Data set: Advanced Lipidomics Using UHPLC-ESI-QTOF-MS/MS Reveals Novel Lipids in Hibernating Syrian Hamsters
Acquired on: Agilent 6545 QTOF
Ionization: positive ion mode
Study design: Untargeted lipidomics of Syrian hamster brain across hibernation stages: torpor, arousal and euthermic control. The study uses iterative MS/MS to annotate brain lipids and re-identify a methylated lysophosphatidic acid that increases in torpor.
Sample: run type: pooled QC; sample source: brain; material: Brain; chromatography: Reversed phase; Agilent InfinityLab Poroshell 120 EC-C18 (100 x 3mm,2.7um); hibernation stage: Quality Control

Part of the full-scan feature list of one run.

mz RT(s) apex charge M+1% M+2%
808.622 722 4.4e4 1 52 14
830.603 722 1.3e4 1 49 -
654.650 722 9.4e3 1 48 -
834.681 723 4.1e5 - - -
870.752 723 3.3e5 1 49 -
812.698 723 2.8e5 - - -
721.508 723 2.8e5 1 46 9
808.662 723 3.7e4 1 47 -
844.734 723 2.4e4 1 52 -
786.681 723 2.3e4 - - -
141.139 723 1.2e4 - - -
696.650 723 9.3e3 - - -
663.454 724 8.1e4 - - -
846.679 724 3.6e4 1 49 -
947.285 724 3.4e4 1 84 79
573.466 724 3.2e4 1 36 10
824.697 724 2.0e4 1 56 -
882.749 724 1.8e4 1 62 -
670.576 724 1.3e4 1 43 -
127.123 724 1.2e4 - - -
906.258 724 1.1e4 1 82 74
667.646 724 1.1e4 - - -
798.676 724 9.4e3 - - -
815.701 725 2.0e5 1 50 12
692.666 725 5.0e4 1 47 11
837.682 725 4.2e4 1 69 29
820.662 725 1.7e4 1 51 -
953.734 725 1.5e4 1 66 22
672.592 726 2.3e4 1 48 -
651.651 726 1.6e4 1 46 -
789.681 726 9.9e3 1 51 -
706.682 726 9.8e3 - - -
876.691 727 3.3e4 1 52 -
690.604 727 1.3e4 1 43 -
827.698 727 1.1e4 - - -
758.607 728 3.9e5 1 42 8
850.676 728 3.5e5 1 47 11
784.622 728 1.7e5 1 44 10
780.588 728 9.7e4 1 44 11
828.694 728 8.0e4 1 48 -
886.746 728 7.3e4 1 47 -
810.682 728 6.4e4 1 52 -
937.739 728 3.3e4 1 63 20
802.570 728 2.6e4 1 48 -
866.648 728 2.2e4 - - -
806.603 729 4.7e4 1 48 -
828.585 729 1.5e4 1 49 -
532.439 729 1.4e4 1 35 11
674.607 729 9.3e3 1 48 -
554.551 730 2.2e5 1 34 6
830.665 730 1.7e4 1 48 -
856.680 730 1.2e4 1 53 -
619.527 730 1.1e4 - - -
515.413 730 9.1e3 - - -
647.459 731 8.3e4 1 44 9
645.543 731 6.1e4 1 38 10
640.588 731 3.3e4 1 40 -
605.550 731 1.9e4 1 36 -
661.516 731 1.6e4 1 38 -
800.653 731 1.6e4 - - -
304.300 731 1.2e4 - - -
834.680 732 8.4e4 1 48 11
812.697 732 4.3e4 - - -
870.750 732 2.1e4 1 53 -
1021.304 732 1.8e4 1 95 86
706.684 733 1.1e6 1 48 10
648.630 733 1.8e5 1 40 8
670.611 733 1.1e5 1 40 8
630.619 733 7.9e4 1 41 9
680.666 733 2.9e4 1 41 -
686.584 733 1.5e4 1 45 -
603.532 733 1.2e4 1 36 -
609.593 734 1.1e4 1 46 24
802.668 735 3.4e4 1 46 14
852.689 735 2.6e4 1 47 17
830.703 735 1.6e4 - - -
831.706 735 1.5e4 - - -
821.647 735 1.4e4 1 54 -
795.631 735 1.3e4 1 48 -
798.638 736 1.0e4 1 50 -
857.718 736 9.8e3 1 69 -
772.621 736 9.5e3 1 52 -
815.702 737 2.1e4 1 61 23
836.695 738 2.1e4 1 62 -
872.765 738 9.5e3 1 52 -
708.697 739 4.2e4 1 46 10
870.695 739 3.1e4 1 51 15
902.732 739 1.4e4 1 55 19
628.374 739 1.0e4 1 48 -
928.747 739 9.4e3 1 67 19
844.679 740 4.9e4 1 51 14
1095.322 740 1.5e4 1 97 92
650.643 740 1.1e4 - - -
623.617 740 9.3e3 1 49 -
720.697 741 2.1e4 1 51 13
694.681 742 1.3e4 1 60 -
786.637 744 2.2e4 1 51 17
812.653 744 1.3e4 1 56 17
655.598 744 1.0e4 - - -
1169.341 748 1.3e4 1 114 109
673.573 748 1.0e4 1 44 12
906.848 749 1.2e4 1 65 23
582.582 750 7.9e4 1 37 8
1052.871 750 9.0e3 1 54 24
708.697 751 1.9e4 1 50 -
937.739 752 1.9e4 1 69 25
773.644 754 3.1e4 1 46 16
1243.360 756 1.0e4 1 120 -
757.650 757 3.2e5 1 45 11
699.596 757 3.3e4 1 42 14
721.577 757 9.9e3 1 44 15
872.710 759 1.2e4 1 56 17
1317.378 763 1.0e4 1 123 -
853.683 766 1.8e5 1 60 16
812.655 766 2.4e4 1 60 19
795.628 766 1.2e4 1 54 15
1392.398 771 1.0e4 1 115 93
951.755 772 2.4e4 1 65 22
911.766 794 9.9e3 1 49 19
921.749 797 9.7e5 1 70 21
880.720 797 1.3e5 1 61 18
863.693 797 4.5e4 1 59 20
885.675 797 4.2e4 1 59 19
901.648 797 1.7e4 1 62 24
809.734 814 1.6e4 1 50 17
835.749 817 1.1e4 1 60 -
939.802 819 9.7e3 1 59 23
861.765 820 1.2e4 1 62 -
823.750 827 1.5e4 1 53 19
767.723 829 9.1e3 1 54 17
849.765 831 1.0e4 1 60 -
113.108 832 2.0e4 - - -
989.806 834 1.8e4 1 67 24
837.766 842 3.3e4 1 51 14
796.739 842 1.2e4 1 50 15
915.812 843 1.5e4 1 62 20
941.828 843 1.5e4 1 60 25
863.781 845 1.4e4 1 58 -
889.797 846 1.3e4 1 63 20
851.781 857 2.5e4 1 51 18
943.843 873 2.5e4 1 66 20
917.828 873 2.3e4 1 64 20
891.812 874 1.7e4 1 58 20
865.797 875 4.4e4 1 54 17
824.770 875 1.4e4 1 58 18
879.812 893 9.3e3 1 65 20
139.123 913 1.7e4 - - -
893.828 914 1.9e4 1 58 18
921.859 960 2.0e4 1 64 21
125.107 995 3.2e4 - - -
130.159 1000 1.0e4 - - -
949.891 1016 2.1e4 1 70 20
170.154 1066 1.5e4 - - -
241.003 1077 1.4e4 - - -
268.998 1078 9.7e3 - - -
102.128 1079 8.9e4 1 7 -
